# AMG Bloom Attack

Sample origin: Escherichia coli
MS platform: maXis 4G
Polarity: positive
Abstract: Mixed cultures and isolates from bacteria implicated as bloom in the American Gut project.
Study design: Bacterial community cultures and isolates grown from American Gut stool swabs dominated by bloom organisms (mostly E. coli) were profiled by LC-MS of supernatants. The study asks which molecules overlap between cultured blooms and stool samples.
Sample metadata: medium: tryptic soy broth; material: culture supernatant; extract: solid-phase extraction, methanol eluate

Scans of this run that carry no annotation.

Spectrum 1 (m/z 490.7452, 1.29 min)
strong (>30%): 360.687 361.189
medium (5-30%): 110.070 116.070 120.081 129.102 217.133 229.153 244.129 245.130 261.122 341.185 361.691 488.252
weak (<5%): 84.043 84.081 86.095 98.059 121.085 130.103 136.075 147.076 155.080 156.074 166.060 176.119 182.044 218.134 226.118 235.115 246.133 253.133 263.067 342.184 355.155 362.189

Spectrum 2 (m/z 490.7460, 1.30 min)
strong (>30%): 360.687 361.190
medium (5-30%): 110.070 116.070 120.080 129.101 229.155 244.129 245.129 261.124 341.183 361.691 488.250
weak (<5%): 84.043 84.079 86.095 98.060 117.072 130.048 136.074 147.075 156.080 166.060 176.118 182.045 207.149 217.131 223.154 226.116 248.161 251.149 253.126 289.157 303.153 342.184 440.252

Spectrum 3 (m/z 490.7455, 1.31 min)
strong (>30%): 360.688 361.189
medium (5-30%): 110.070 116.069 120.080 129.101 217.133 244.129 245.129 261.124 341.182 361.689 488.250
weak (<5%): 84.043 84.080 86.095 117.073 136.074 147.076 156.075 176.115 218.138 223.157 226.119 229.154 246.133 251.150 289.158 303.156 337.146 342.187

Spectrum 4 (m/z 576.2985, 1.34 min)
strong (>30%): 155.092 217.124 245.128 314.172 318.167 331.159 428.215 576.294
medium (5-30%): 84.042 84.079 101.070 110.070 120.079 126.053 129.101 166.060 207.123 216.096 217.080 226.118 234.109 235.118 249.099 261.123 266.124 302.152 315.168 318.666 332.167 363.176 405.727 419.719 420.219 468.745 470.236 573.316

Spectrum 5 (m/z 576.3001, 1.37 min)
strong (>30%): 217.122 245.128 314.172 318.165 331.161 428.213 576.297
medium (5-30%): 101.068 110.071 120.080 129.101 155.092 198.121 207.125 216.097 217.083 226.119 227.118 234.108 235.119 249.098 261.125 266.125 300.169 315.174 318.665 332.165 363.177 419.719 420.220 429.219 468.245 468.749 470.239 500.231 573.311

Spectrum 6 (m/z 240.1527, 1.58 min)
strong (>30%): 86.095 110.070 144.078 145.082 166.058 234.125
medium (5-30%): 82.050 83.044 83.060 84.077 87.099 111.073 112.082 138.075 143.068 147.108 152.104 156.074 157.113 167.052 167.093 169.119 179.138 183.147 194.151 195.106 197.127 222.049 223.149 223.187 225.121 228.182 229.154 235.124 236.136 238.151

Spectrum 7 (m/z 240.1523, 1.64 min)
strong (>30%): 86.096 110.071 229.154
medium (5-30%): 86.058 87.099 93.032 105.044 112.079 112.100 116.068 120.054 120.079 123.057 148.104 154.090 156.082 161.110 166.061 169.124 178.136 181.109 197.129 198.131 206.090 217.151 223.156 225.155 230.170 234.130 235.125
weak (<5%): 83.088 107.064 111.073 115.084 143.003 156.067

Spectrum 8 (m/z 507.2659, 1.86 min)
strong (>30%): 110.070 244.166 507.265
medium (5-30%): 84.079 120.080 129.100 147.112 181.097 226.156 227.111 229.100 256.130 266.159 395.203 419.206 434.217 504.248
weak (<5%): 125.080 136.076 141.102 157.097 205.099 217.132 244.131 245.166 248.145 267.167 276.135 298.157 377.190 391.209 403.196 437.204 438.735 488.289 498.263

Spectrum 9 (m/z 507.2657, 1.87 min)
strong (>30%): 110.070 507.267
medium (5-30%): 83.059 84.079 120.078 129.100 130.085 147.111 157.098 181.097 207.115 244.163 256.128 266.161 377.196 437.203 488.289 504.261
weak (<5%): 86.094 111.072 136.075 138.067 141.097 168.112 169.094 182.110 185.093 217.130 226.155 227.112 248.150 268.127 276.133 395.208 420.210 505.261

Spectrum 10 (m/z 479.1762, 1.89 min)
strong (>30%): 251.083
medium (5-30%): 86.095 110.069 156.077 173.093 252.085 270.147
weak (<5%): 84.079 120.058 129.066 129.101 130.048 136.074 181.096 183.148 197.128 203.111 217.101 221.100 229.102 233.132 244.126 244.167 249.096 251.148 253.080 255.140 257.083 271.149 338.847 339.180 364.216 366.171 461.254 477.146 477.245

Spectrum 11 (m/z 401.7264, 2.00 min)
strong (>30%): 244.129
medium (5-30%): 84.080 129.101 130.049 136.075 147.076 227.102 233.129 245.133 261.123 281.196 299.207 396.260
weak (<5%): 84.043 101.070 101.107 115.086 155.117 172.143 181.133 182.129 183.113 183.149 197.128 200.139 226.116 246.134 247.144 266.169 268.168 271.211 282.181 300.210 360.193 368.264 397.264

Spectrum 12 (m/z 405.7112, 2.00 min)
strong (>30%): 136.075 244.128
medium (5-30%): 84.044 84.080 91.054 110.070 119.048 120.080 129.101 130.049 137.078 147.043 147.077 181.097 227.103 230.140 233.127 245.133 323.193 338.848 371.213 388.693 389.223 391.200
weak (<5%): 86.096 101.070 102.053 143.120 155.120 240.133 244.164 270.151 272.151 292.127 339.173 353.203

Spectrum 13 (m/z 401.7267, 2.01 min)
strong (>30%): 84.080 244.129
medium (5-30%): 129.101 130.049 136.075 147.076 181.133 227.102 233.128 245.132 261.123 281.197 299.208 396.261
weak (<5%): 84.043 85.084 101.069 101.106 115.085 137.078 155.117 172.144 182.130 183.114 183.148 197.128 200.139 226.119 247.144 266.168 268.164 271.214 282.182 300.211 368.265 397.261

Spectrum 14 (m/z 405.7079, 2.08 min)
strong (>30%): 136.074 244.127
medium (5-30%): 84.078 86.095 91.052 119.047 120.078 129.101 130.048 137.077 147.042 147.074 181.095 245.132 391.197 405.707
weak (<5%): 84.042 85.083 101.070 110.071 143.118 156.074 185.124 219.134 227.102 233.130 239.149 240.131 246.131 292.126 321.155 323.193 381.184 388.191 388.681 397.196

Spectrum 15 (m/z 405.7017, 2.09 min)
strong (>30%): 136.072 244.124
medium (5-30%): 84.042 84.078 86.093 91.051 119.046 120.077 129.098 130.046 137.074 147.040 147.072 181.092 245.125 292.122 391.187 405.702
weak (<5%): 110.067 143.114 156.073 157.131 181.127 185.123 219.131 227.099 239.143 240.129 246.128 258.154 270.148 275.099 294.138 304.161 388.676 397.185

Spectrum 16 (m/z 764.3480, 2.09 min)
strong (>30%): 244.160 764.348
medium (5-30%): 147.108 167.076 185.087 196.056 213.082 217.128 245.165 259.070 277.079 700.349
weak (<5%): 84.079 129.097 130.084 178.046 181.094 195.072 197.059 214.087 218.133 226.147 231.075 244.125 245.122 260.059 278.090 292.123 310.132 328.167 391.227 457.197 488.279 521.195 576.290 747.344

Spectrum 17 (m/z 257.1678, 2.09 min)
strong (>30%): 84.078 86.094 110.068 120.077 143.112 230.125
medium (5-30%): 84.041 91.050 103.049 112.048 118.083 127.082 129.099 132.100 136.085 138.061 141.099 155.077 156.073 161.108 164.080 166.055 167.062 170.082 176.115 186.085 197.066 197.139 197.162 209.095 213.102 227.108 239.138 241.088 241.157 251.139

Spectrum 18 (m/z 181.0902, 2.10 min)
strong (>30%): 181.090
medium (5-30%): 125.065
weak (<5%): 84.041 126.069 153.096

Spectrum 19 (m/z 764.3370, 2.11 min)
strong (>30%): 244.157 764.336
medium (5-30%): 147.107 167.075 185.087 195.068 196.053 213.079 217.124 259.066 277.076 488.268 700.339
weak (<5%): 102.050 115.036 120.075 129.097 130.081 136.069 178.042 181.091 218.130 226.147 245.119 245.157 278.080 292.117 310.128 328.155 391.225 429.198 521.187 576.287 576.787 701.352 746.325

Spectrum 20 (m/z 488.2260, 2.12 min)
strong (>30%): 120.074 217.122 244.117 245.116 341.164 486.268 488.225
medium (5-30%): 86.091 98.055 110.065 116.063 129.094 130.044 136.068 147.068 169.125 181.087 183.140 197.120 211.134 212.119 216.112 218.124 227.092 229.145 246.120 249.087 258.110 263.092 263.124 291.154 342.167 375.194 387.204 406.215 444.693

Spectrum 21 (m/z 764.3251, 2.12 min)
strong (>30%): 764.325
medium (5-30%): 129.094 147.104 167.072 178.039 181.088 185.082 196.050 213.073 217.121 226.145 244.153 259.061 277.070 700.327
weak (<5%): 84.075 102.049 110.065 115.032 120.073 195.066 218.128 244.118 245.116 245.155 264.117 310.120 314.152 391.214 429.186 488.255 521.182 576.274 576.772 701.335 762.370

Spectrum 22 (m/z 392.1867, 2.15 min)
strong (>30%): 183.135 211.127 392.187
medium (5-30%): 86.089 110.062 116.061 136.064 164.056 184.139 212.129 295.140
weak (<5%): 84.037 84.073 87.091 91.046 114.081 120.070 127.076 129.091 143.104 156.065 165.056 169.086 181.079 182.068 228.110 229.135 249.138 277.130 279.123 280.141 296.144 305.130 320.135 374.175 376.167

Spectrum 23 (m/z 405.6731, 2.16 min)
strong (>30%): 136.062 244.106
medium (5-30%): 84.072 91.044 119.037 120.069 129.089 137.065 147.030 147.062 181.080 233.142 245.108 292.102 391.161 405.673
weak (<5%): 84.035 86.088 101.061 110.060 130.036 180.059 182.081 227.082 239.129 240.112 257.137 261.130 264.111 270.125 275.077 383.165 387.166 388.161 389.150 397.163

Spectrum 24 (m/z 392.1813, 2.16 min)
strong (>30%): 183.132 211.124 392.180
medium (5-30%): 86.087 110.060 116.059 136.062 164.056 184.136 212.125 249.135 295.138
weak (<5%): 84.036 84.072 87.091 120.068 129.090 137.065 141.089 156.061 165.040 165.088 181.080 182.063 217.097 228.113 229.136 244.145 250.139 251.125 277.132 279.115 296.140 305.123 374.169 376.160

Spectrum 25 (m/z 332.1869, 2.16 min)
strong (>30%): 86.087 185.147 187.126 215.119 219.113
medium (5-30%): 84.036 118.075 142.107 173.112 213.138 216.121 220.116 221.082 231.149 249.077 306.089 314.178 332.188
weak (<5%): 84.072 87.090 110.059 116.059 120.070 129.090 130.040 147.062 152.095 170.042 176.065 186.150 188.053 188.129 197.109 201.101 205.078 244.145

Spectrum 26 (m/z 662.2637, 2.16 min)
strong (>30%): 221.082 244.106 249.075 306.091 662.264
medium (5-30%): 147.062 176.065 222.085 223.061 245.108 250.077 307.094 391.172 419.164
weak (<5%): 86.088 110.060 115.075 130.037 148.068 166.044 177.067 204.057 217.096 227.081 231.065 278.099 279.101 288.083 314.140 373.164 392.174 420.168 516.211 644.252 645.246 660.286

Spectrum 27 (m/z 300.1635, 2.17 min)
strong (>30%): 86.087 183.095
medium (5-30%): 84.036 84.072 87.090 98.086 110.061 120.068 127.111 129.090 130.037 130.071 136.063 141.088 155.104 156.062 169.062 169.119 184.096 187.090 197.109 227.081 244.106 261.101 300.164
weak (<5%): 115.072 116.058 118.075 128.112 147.063 156.124 157.118 197.149 198.110 215.115 233.104

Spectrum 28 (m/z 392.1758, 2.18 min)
strong (>30%): 86.086 110.058 116.057 136.060 183.130 211.122 249.132 392.175
medium (5-30%): 84.034 84.071 104.041 119.035 120.067 129.088 130.072 147.097 156.061 164.053 181.077 182.063 184.131 212.125 244.139 250.136 277.126 279.117 280.114 295.135 305.119 364.814 376.152
weak (<5%): 101.059 133.046 137.064 251.122 296.133

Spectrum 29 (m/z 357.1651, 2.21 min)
strong (>30%): 84.032 84.068 86.084 129.084 148.040 226.088 339.157
medium (5-30%): 87.087 101.056 101.092 102.040 115.070 130.031 181.108 183.124 197.101 198.097 200.148 210.131 213.118 227.113 228.139 261.109 294.142 322.132 325.179 342.204
weak (<5%): 129.048 130.087 211.117 214.125 243.109 261.138 309.147 325.144 340.156

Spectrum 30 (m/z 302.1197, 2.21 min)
strong (>30%): 84.032 130.031 136.056 169.110 197.101 227.071 233.096 244.095 261.087
medium (5-30%): 84.068 86.084 98.045 101.057 110.056 115.071 116.054 119.031 120.063 129.084 137.055 147.055 198.104 215.099 228.073 245.098
weak (<5%): 85.034 91.042 102.040 126.038 131.034 170.111 181.105 226.089 236.107 254.113 278.113

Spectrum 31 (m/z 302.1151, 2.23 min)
strong (>30%): 84.030 86.082 129.082 130.030 136.054 169.108 197.099 227.070 244.092 261.084
medium (5-30%): 84.066 98.044 101.054 102.038 110.054 112.057 115.068 116.052 120.062 137.053 143.097 147.054 156.053 167.073 170.111 171.085 185.139 198.100 211.111 215.096 226.123 233.094 244.127 245.096 254.088 283.062

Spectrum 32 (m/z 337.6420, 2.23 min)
strong (>30%): 84.066 116.051 136.053
medium (5-30%): 86.082 110.052 117.054 119.029 120.060 129.080 155.091 181.103 182.099 233.093 244.127 261.080 281.152 299.159
weak (<5%): 85.070 91.038 101.090 126.069 128.085 137.054 172.114 183.083 183.119 197.094 200.108 247.104 264.126 266.124 268.119 271.166 279.089 282.138 300.159

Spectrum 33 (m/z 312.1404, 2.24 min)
strong (>30%): 139.099 167.090 195.080
medium (5-30%): 83.046 84.066 86.081 120.060 122.075 129.080 140.102 168.092 196.083 200.117 201.092 272.091 284.150
weak (<5%): 82.038 104.033 108.062 110.052 110.078 112.067 112.092 115.065 116.051 136.053 139.064 141.078 153.077 155.093 157.082 183.092 197.088 213.051 227.076 244.126

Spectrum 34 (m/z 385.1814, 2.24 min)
strong (>30%): 127.065 155.056 240.131 268.121
medium (5-30%): 86.081 110.052 156.058 183.118 215.104 231.132 272.116 328.169 363.118 385.181
weak (<5%): 84.030 84.066 101.053 102.037 116.050 128.068 129.079 211.110 217.082 241.135 244.126 249.057 259.093 266.081 269.126 296.112 314.122 315.099 339.184 364.122 367.175 368.160

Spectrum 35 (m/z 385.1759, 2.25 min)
strong (>30%): 127.063 155.053 215.100 268.118 272.112
medium (5-30%): 86.080 156.056 183.117 216.103 240.128 339.179 385.176
weak (<5%): 84.028 84.066 110.051 116.049 120.057 128.066 129.079 143.092 169.103 171.081 197.092 211.105 217.079 231.128 235.077 241.131 266.076 269.120 273.114 286.126 315.094 328.165 363.112 367.168

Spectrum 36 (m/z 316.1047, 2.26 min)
strong (>30%): 229.111 272.083
medium (5-30%): 86.079 104.032 112.065 129.078 183.088 183.113 188.058 195.038 200.112 202.053 213.046 227.070 255.060 273.085
weak (<5%): 84.027 84.063 98.040 115.063 120.058 125.082 130.025 140.054 141.075 153.037 157.078 175.084 185.055 189.056 209.059 212.062 230.113 292.107 293.107 298.095

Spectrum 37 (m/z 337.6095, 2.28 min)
strong (>30%): 143.087 244.078
medium (5-30%): 84.026 130.023 136.047 147.045 171.077 227.055 233.080 245.081 261.069
weak (<5%): 84.063 101.049 102.033 115.062 116.045 120.056 129.073 144.090 148.047 166.060 169.098 172.081 178.023 202.078 226.068 228.058 234.083 246.081 262.072 268.109 330.114

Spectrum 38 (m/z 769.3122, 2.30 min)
strong (>30%): 215.091 385.160
medium (5-30%): 127.058 155.047 216.094 272.100 386.162
weak (<5%): 86.077 143.086 169.096 171.074 226.105 254.095 255.078 268.107 273.104 387.163

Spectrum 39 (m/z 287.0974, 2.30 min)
strong (>30%): 86.076 116.044 120.052 142.066 214.083
medium (5-30%): 84.025 84.061 103.031 106.024 110.044 112.062 113.046 126.073 127.058 129.073 140.053 142.091 155.046 156.049 157.073 169.070 173.053 186.094 197.061 215.085 217.089 234.091 251.073 253.074
weak (<5%): 118.050 128.032 130.032 144.048 187.101 217.035 245.073

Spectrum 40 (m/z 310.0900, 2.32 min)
strong (>30%): 104.026 244.104
medium (5-30%): 84.059 120.050 129.069 130.053 147.075 217.079 226.099 245.087 286.094
weak (<5%): 86.074 101.081 105.029 106.021 115.058 116.041 148.079 181.052 199.067 201.055 218.081 227.084 229.043 246.072 279.046 300.096 310.090
